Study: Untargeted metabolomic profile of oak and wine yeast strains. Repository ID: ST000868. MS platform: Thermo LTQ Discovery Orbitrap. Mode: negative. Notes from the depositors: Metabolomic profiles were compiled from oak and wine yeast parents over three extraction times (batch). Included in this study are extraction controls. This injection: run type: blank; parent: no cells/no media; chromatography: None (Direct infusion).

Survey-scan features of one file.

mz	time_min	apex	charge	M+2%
164.000	0.05	8.5e4	-	-
72.882	0.05	5.5e4	-	-
163.993	0.06	9.6e4	-	-
72.884	0.06	5.6e4	-	-
655.930	0.06	3.8e5	-	-
655.586	0.06	1.1e5	-	-
72.866	0.06	4.9e4	-	-
163.910	0.06	4.5e4	-	-
272.923	0.06	2.9e4	-	-
655.357	0.08	1.3e5	-	-
655.486	0.08	1.3e5	-	-
163.926	0.08	7.3e4	-	-
163.921	0.08	6.9e4	-	-
72.850	0.08	6.0e4	-	-
72.848	0.08	5.9e4	-	-
72.851	0.08	5.4e4	-	-
163.879	0.08	4.7e4	-	-
163.888	0.08	4.5e4	-	-
72.845	0.08	4.1e4	-	-
356.859	0.08	3.7e4	-	-
182.932	0.08	3.6e4	-	-
72.847	0.08	3.2e4	-	-
294.184	0.08	3.1e4	-	-
655.853	0.09	4.5e5	-	-
655.793	0.09	2.7e5	-	-
326.537	0.09	1.3e5	-	-
163.965	0.09	8.6e4	-	-
163.944	0.09	5.7e4	-	-
485.725	0.09	5.7e4	-	-
72.862	0.09	5.5e4	-	-
72.852	0.09	3.9e4	-	-
118.943	0.09	3.8e4	-	-
72.870	0.09	3.7e4	-	-
206.912	0.09	2.4e4	-	-
655.704	0.10	2.7e5	-	-
655.653	0.10	1.5e5	-	-
163.973	0.10	8.4e4	-	-
163.937	0.10	8.3e4	-	-
72.905	0.10	7.6e4	-	-
72.857	0.10	4.4e4	-	-
138.942	0.10	2.9e4	-	-
655.966	0.10	4.1e5	-	-
655.500	0.10	1.3e5	-	-
72.881	0.10	5.2e4	-	-
655.742	0.11	2.7e5	-	-
326.548	0.11	2.2e5	-	-
164.005	0.11	9.7e4	-	-
163.942	0.11	8.8e4	-	-
269.213	0.11	5.4e4	-	-
72.859	0.11	4.3e4	-	-
72.860	0.11	3.9e4	-	-
282.253	0.11	3.6e4	-	-
282.099	0.12	7.0e4	-	-
655.369	0.12	5.3e4	-	-
656.622	0.13	2.5e5	-	-
656.574	0.13	2.4e5	-	-
139.008	0.13	5.8e4	-	-
72.938	0.13	4.2e4	-	-
72.950	0.13	3.2e4	-	-
656.213	0.14	4.9e5	-	-
656.440	0.14	1.8e5	-	-
656.497	0.14	1.3e5	-	-
164.025	0.14	9.3e4	-	-
164.106	0.14	5.3e4	-	-
312.173	0.14	4.5e4	-	-
72.947	0.14	3.0e4	-	-
302.928	0.14	2.8e4	-	-
451.330	0.14	2.1e5	1	-
223.029	0.14	1.5e5	-	-
678.503	0.14	1.4e5	-	-
164.015	0.14	8.3e4	-	-
370.236	0.14	6.0e4	-	-
257.151	0.14	5.9e4	-	-
219.176	0.14	2.7e4	-	-
339.201	0.15	1.8e5	-	-
265.149	0.15	1.5e5	-	-
326.569	0.15	9.0e4	-	-
299.260	0.15	7.6e4	-	-
297.154	0.15	6.4e4	-	-
72.924	0.15	5.8e4	-	-
72.920	0.15	5.3e4	-	-
447.136	0.15	4.6e4	-	-
227.202	0.16	6.9e6	1	1
255.234	0.16	3.6e6	1	-
283.265	0.16	3.2e6	1	1
325.185	0.16	3.0e5	1	-
163.984	0.16	9.6e4	-	-
72.878	0.16	9.4e4	-	-
679.324	0.16	5.7e4	-	-
699.481	0.16	5.2e4	-	-
253.218	0.16	4.7e4	-	-
163.925	0.16	4.6e4	-	-
121.030	0.16	4.1e4	-	-
225.008	0.16	4.0e4	-	-
656.701	0.16	3.9e4	-	-
83.051	0.16	3.9e4	-	-
677.499	0.17	4.1e5	-	-
311.169	0.17	2.3e5	-	-
388.157	0.17	1.5e5	1	-
297.244	0.17	8.1e4	-	-
199.171	0.17	6.9e4	-	-
326.582	0.17	5.8e4	-	-
271.229	0.17	5.7e4	-	-
149.010	0.17	4.3e4	-	-
291.161	0.17	3.7e4	-	-
656.100	0.18	4.0e5	-	-
72.900	0.18	7.6e4	-	-
135.046	0.18	3.5e4	-	-
72.941	0.18	2.9e4	-	-
713.475	0.18	2.9e4	-	-
655.913	0.18	4.1e5	-	-
655.950	0.18	3.8e5	-	-
655.571	0.18	8.9e4	-	-
343.172	0.18	5.7e4	-	-
72.874	0.18	5.3e4	-	-
257.241	0.18	4.6e4	-	-
205.161	0.18	4.5e4	-	-
165.042	0.18	3.1e4	-	-
108.997	0.19	2.4e5	-	-
163.976	0.19	1.0e5	-	-
297.048	0.19	4.3e4	-	-
656.069	0.20	4.8e5	-	-
656.113	0.20	2.7e5	-	-
164.115	0.20	4.7e4	-	-
656.201	0.21	3.4e5	-	-
656.042	0.21	3.3e5	2	-
656.243	0.21	2.9e5	-	-
72.907	0.21	7.4e4	-	-
164.047	0.21	6.8e4	-	-
72.931	0.21	4.5e4	-	-
655.205	0.21	3.8e4	-	-
656.308	0.22	2.4e5	-	-
356.861	0.22	3.0e4	-	-
656.910	0.22	9.8e4	-	-
164.087	0.22	5.6e4	-	-
485.725	0.22	4.9e4	-	-
163.935	0.23	5.6e4	-	-
655.726	0.24	2.4e5	-	-
655.360	0.24	1.5e5	-	-
163.910	0.24	6.8e4	-	-
72.832	0.24	4.7e4	-	-
72.841	0.24	4.4e4	-	-
118.943	0.24	3.5e4	-	-
655.895	0.25	4.5e5	-	-
655.777	0.25	3.2e5	-	-
326.545	0.25	1.4e5	-	-
163.985	0.25	1.2e5	-	-
163.915	0.25	6.6e4	-	-
699.446	0.25	4.8e4	-	-
72.843	0.25	4.5e4	-	-
655.675	0.26	2.6e5	3	-
326.539	0.26	1.1e5	-	-
163.937	0.26	9.0e4	-	-
163.904	0.26	7.6e4	-	-
72.864	0.26	7.4e4	-	-
72.845	0.26	4.3e4	-	-
195.836	0.26	3.9e4	-	-
156.945	0.26	3.8e4	-	-
87.604	0.26	2.6e4	-	-
163.979	0.27	1.1e5	-	-
164.070	0.27	9.7e4	-	-
164.062	0.27	7.8e4	-	-
164.075	0.27	6.0e4	-	-
164.090	0.27	4.7e4	-	-
144.976	0.27	4.0e4	-	-
656.140	0.28	4.2e5	-	-
656.213	0.28	2.4e5	-	-
72.898	0.28	8.9e4	-	-
164.036	0.28	8.3e4	-	-
72.909	0.28	5.1e4	-	-
72.935	0.28	2.8e4	-	-
299.202	0.29	4.2e4	-	-
163.965	0.30	1.3e5	-	-
72.879	0.30	7.3e4	-	-
656.517	0.30	7.1e4	-	-
164.008	0.30	6.1e4	-	-
655.825	0.30	3.3e5	-	-
163.956	0.30	9.1e4	-	-
272.923	0.30	3.7e4	-	-
216.922	0.30	3.5e4	-	-
78.967	0.30	3.3e4	-	-
655.707	0.31	3.6e5	-	-
163.939	0.31	8.5e4	-	-
163.933	0.31	7.8e4	-	-
72.857	0.31	7.3e4	-	-
72.861	0.31	7.3e4	-	-
72.867	0.31	5.7e4	-	-
139.036	0.31	4.3e4	-	-
338.861	0.31	3.8e4	-	-
326.579	0.32	6.7e4	-	-
183.026	0.32	4.8e4	-	-
326.594	0.32	4.7e4	-	-
655.624	0.33	3.0e5	2	-
655.646	0.33	2.7e5	-	-
655.445	0.33	1.3e5	-	-
163.926	0.33	1.2e5	-	-
72.860	0.33	7.5e4	-	-
163.890	0.33	6.7e4	-	-
72.837	0.33	5.2e4	-	-
72.855	0.33	5.2e4	-	-
485.732	0.33	4.4e4	-	-
72.835	0.33	4.3e4	-	-
163.855	0.33	4.2e4	-	-
72.833	0.33	3.5e4	-	-
163.997	0.34	1.0e5	-	-
72.852	0.34	4.7e4	-	-
260.880	0.34	4.3e4	-	-
420.856	0.34	3.7e4	-	-
163.989	0.35	1.1e5	-	-
163.959	0.35	8.5e4	-	-
72.880	0.35	6.7e4	-	-
72.840	0.35	5.3e4	-	-
655.687	0.35	4.0e5	-	-
163.917	0.35	9.4e4	-	-
163.970	0.35	8.8e4	-	-
656.722	0.36	2.6e4	-	-
656.393	0.37	3.0e5	-	-
656.180	0.37	2.8e5	-	-
164.040	0.37	5.6e4	-	-
656.201	0.38	3.6e5	-	-
656.502	0.38	1.4e5	-	-
656.531	0.38	1.2e5	-	-
164.049	0.38	9.6e4	-	-
164.066	0.38	7.7e4	-	-
164.004	0.38	6.2e4	-	-
164.070	0.38	5.9e4	-	-
72.920	0.38	5.5e4	-	-
210.915	0.38	4.3e4	-	-
274.882	0.38	3.7e4	-	-
225.008	0.38	3.4e4	-	-
182.932	0.38	3.3e4	-	-
72.914	0.39	7.2e4	-	-
72.890	0.39	6.4e4	-	-
172.930	0.39	3.0e4	-	-
655.958	0.39	3.8e5	-	-
656.017	0.39	3.8e5	-	-
164.001	0.39	9.5e4	-	-
163.952	0.39	7.9e4	-	-
72.873	0.39	5.8e4	-	-
326.531	0.39	4.8e4	-	-
380.864	0.39	4.8e4	-	-
299.202	0.39	3.4e4	-	-
656.110	0.40	4.9e5	-	-
326.586	0.40	5.5e4	-	-
195.838	0.40	4.0e4	-	-
318.889	0.40	2.9e4	-	-
655.323	0.41	1.3e5	-	-
163.929	0.41	1.1e5	-	-
163.908	0.41	1.0e5	-	-
72.849	0.41	5.9e4	-	-
87.603	0.42	3.1e4	-	-
655.584	0.43	2.4e5	-	-
163.935	0.43	1.3e5	-	-
72.848	0.43	6.8e4	-	-
292.954	0.43	3.2e4	-	-
197.156	0.43	3.2e4	-	-
656.369	0.43	2.1e5	-	-
72.901	0.43	6.6e4	-	-
164.020	0.43	6.3e4	-	-
72.921	0.43	5.7e4	-	-
81.640	0.43	2.2e4	-	-
656.072	0.44	3.3e5	-	-
163.975	0.44	9.4e4	-	-
192.995	0.44	3.9e4	-	-
272.923	0.44	3.7e4	-	-
224.907	0.44	2.9e4	-	-
656.141	0.45	3.7e5	-	-
326.558	0.45	2.0e5	-	-
164.041	0.45	1.5e5	-	-
163.991	0.45	8.6e4	-	-
656.436	0.45	7.3e4	-	-
72.894	0.45	5.3e4	-	-
72.909	0.45	4.9e4	-	-
72.914	0.45	4.4e4	-	-
298.914	0.45	3.4e4	-	-
142.094	0.45	2.4e4	-	-
655.946	0.46	2.3e5	-	-
72.911	0.46	4.0e4	-	-
75.962	0.46	3.8e4	-	-
72.912	0.46	3.7e4	-	-
164.008	0.47	1.1e5	-	-
72.903	0.47	8.0e4	-	-
72.898	0.47	6.6e4	-	-
164.002	0.47	6.2e4	-	-
116.963	0.47	5.2e4	-	-
336.899	0.47	4.0e4	-	-
398.874	0.47	3.9e4	-	-
302.927	0.47	3.3e4	-	-
163.902	0.47	8.4e4	-	-
163.941	0.47	8.3e4	-	-
485.734	0.47	4.9e4	-	-
76.964	0.47	2.4e4	-	-
655.469	0.48	4.5e5	-	-
326.575	0.48	1.8e5	-	-
655.099	0.48	1.8e5	-	-
163.878	0.48	7.3e4	-	-
163.839	0.48	6.3e4	-	-
200.946	0.48	6.3e4	-	-
163.794	0.48	4.9e4	-	-
655.795	0.49	4.4e5	-	-
655.505	0.49	2.2e5	-	-
163.828	0.49	6.2e4	-	-
100.986	0.49	4.4e4	-	-
400.870	0.49	3.2e4	-	-
655.333	0.50	2.8e5	-	-
210.914	0.50	3.2e4	-	-
72.779	0.50	2.3e4	-	-
655.676	0.51	3.1e5	-	-
59.051	0.51	9.6e4	-	-
163.993	0.51	7.8e4	-	-
163.881	0.51	6.9e4	-	-
656.213	0.51	6.2e4	-	-
72.808	0.51	2.8e4	-	-
163.935	0.51	1.1e5	-	-
72.867	0.51	8.4e4	-	-
679.328	0.51	6.1e4	-	-
260.881	0.51	3.6e4	-	-
655.522	0.52	3.1e5	-	-
655.174	0.52	2.3e5	-	-
163.887	0.52	8.0e4	-	-
138.942	0.52	5.2e4	-	-
326.565	0.53	2.0e5	-	-
656.157	0.53	1.0e5	-	-
656.281	0.53	5.9e4	-	-
72.879	0.53	5.4e4	-	-
655.846	0.54	4.7e5	-	-
163.930	0.54	1.0e5	-	-
163.986	0.54	8.8e4	-	-
72.883	0.54	8.2e4	-	-
448.276	0.54	4.5e4	-	-
310.972	0.54	3.2e4	-	-
655.702	0.55	3.7e5	-	-
655.429	0.55	2.5e5	-	-
656.101	0.55	1.2e5	-	-
257.053	0.55	4.9e4	-	-
100.986	0.55	3.8e4	-	-
163.872	0.55	7.0e4	-	-
72.815	0.55	6.3e4	-	-
163.834	0.55	5.5e4	-	-
654.803	0.55	5.1e4	-	-
72.804	0.55	4.5e4	-	-
655.667	0.56	4.4e5	-	-
72.817	0.56	5.4e4	-	-
72.819	0.56	5.2e4	-	-
655.186	0.57	1.7e5	-	-
163.898	0.57	9.8e4	-	-
72.854	0.57	6.6e4	-	-
163.808	0.57	5.2e4	-	-
269.249	0.57	4.3e4	-	-
118.943	0.57	3.4e4	-	-
72.786	0.57	2.9e4	-	-
655.924	0.58	1.8e5	-	-
656.005	0.58	1.2e5	-	-
367.217	0.58	4.0e4	-	-
655.690	0.59	4.3e5	-	-
655.734	0.59	2.8e5	-	-
163.904	0.59	7.3e4	-	-
292.892	0.59	3.9e4	-	-
81.639	0.59	2.9e4	-	-
326.550	0.59	2.0e5	-	-
72.829	0.59	8.6e4	-	-
72.810	0.59	4.3e4	-	-
655.457	0.60	4.3e5	2	-
655.334	0.60	3.7e5	-	-
655.241	0.60	1.7e5	-	-
163.854	0.60	9.5e4	-	-
75.963	0.60	3.1e4	-	-
164.011	0.60	2.1e4	-	-
655.271	0.61	1.9e5	-	-
163.830	0.61	1.0e5	-	-
163.910	0.61	8.7e4	-	-
195.835	0.61	6.4e4	-	-
72.821	0.61	5.6e4	-	-
655.113	0.62	1.4e5	-	-
326.533	0.62	1.0e5	-	-
654.919	0.62	9.1e4	-	-
163.811	0.62	7.5e4	-	-
163.824	0.62	7.1e4	-	-
272.923	0.62	4.4e4	-	-
72.807	0.62	4.2e4	-	-
163.774	0.62	4.2e4	-	-
163.766	0.62	3.5e4	-	-
72.811	0.63	6.0e4	-	-
72.805	0.63	4.1e4	-	-
655.571	0.64	5.1e5	-	-
655.651	0.64	2.9e5	-	-
656.044	0.64	7.8e4	-	-
163.953	0.64	7.2e4	-	-
655.838	0.64	2.7e5	-	-
655.895	0.64	2.6e5	-	-
225.008	0.64	4.1e4	-	-
655.609	0.65	4.6e5	-	-
163.873	0.65	9.5e4	-	-
72.840	0.65	8.6e4	-	-
206.912	0.65	3.7e4	-	-
656.602	0.65	2.6e4	-	-
163.883	0.66	1.1e5	-	-
72.813	0.66	5.0e4	-	-
655.748	0.67	3.9e5	-	-
163.862	0.68	8.0e4	-	-
72.900	0.68	2.2e4	-	-
655.385	0.68	2.8e5	3	-
326.583	0.68	1.8e5	-	-
163.803	0.68	5.4e4	-	-
72.788	0.68	2.8e4	-	-
655.421	0.69	3.5e5	-	-
655.166	0.69	1.5e5	-	-
163.847	0.69	9.5e4	-	-
72.814	0.69	4.2e4	-	-
72.885	0.70	4.7e4	-	-
655.800	0.71	2.3e5	-	-
192.995	0.72	3.3e4	-	-
